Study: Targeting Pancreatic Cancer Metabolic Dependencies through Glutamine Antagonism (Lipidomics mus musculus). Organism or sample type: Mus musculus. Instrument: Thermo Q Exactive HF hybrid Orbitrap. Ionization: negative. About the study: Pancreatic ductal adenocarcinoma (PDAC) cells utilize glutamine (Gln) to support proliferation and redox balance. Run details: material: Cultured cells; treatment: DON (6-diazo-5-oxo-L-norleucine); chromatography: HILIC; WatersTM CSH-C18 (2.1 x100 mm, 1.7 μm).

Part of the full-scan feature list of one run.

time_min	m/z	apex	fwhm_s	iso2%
15.84	705.5682	3.4e5	5	-
15.84	899.7230	1.4e5	6	19
15.84	669.5793	1.2e5	8	-
15.84	638.5734	1.2e5	5	-
15.84	641.5480	9.3e4	5	-
15.84	691.5523	7.7e4	5	-
15.84	666.6048	7.1e4	6	8
15.86	758.6074	1.6e5	6	17
15.86	710.6140	1.4e5	12	-
15.86	682.5916	1.1e5	12	-
15.88	637.5415	9.3e4	5	-
15.88	784.6234	7.8e4	8	16
15.88	707.6395	7.4e4	12	-
15.90	873.7071	3.2e6	5	17
15.90	955.7103	3.5e5	5	17
15.90	859.6916	3.2e5	5	17
15.90	876.6814	2.6e5	5	16
15.90	849.6628	2.3e5	5	30
15.90	941.6945	1.2e5	5	-
15.97	639.5575	3.3e5	5	8
15.97	655.5524	1.7e5	7	9
15.99	681.5680	1.1e6	5	11
15.99	667.5525	2.2e5	5	-
15.99	665.5732	1.5e5	8	11
15.99	707.5836	1.4e5	12	-
15.99	657.5236	1.2e5	5	26
15.99	684.5424	9.8e4	6	-
16.01	697.6106	9.3e4	5	-
16.05	870.7044	1.3e6	6	15
16.05	873.6790	5.8e5	6	15
16.05	846.6599	5.4e5	6	32
16.05	856.6889	1.8e5	6	14
16.05	952.7076	1.4e5	6	-
16.05	577.4147	1.2e5	71	-
16.05	810.6837	9.8e4	6	-
16.07	709.6101	5.4e6	6	12
16.07	706.6359	3.4e6	6	13
16.07	682.5913	2.1e6	6	-
16.07	692.6201	1.1e6	6	12
16.07	646.6147	3.4e5	6	10
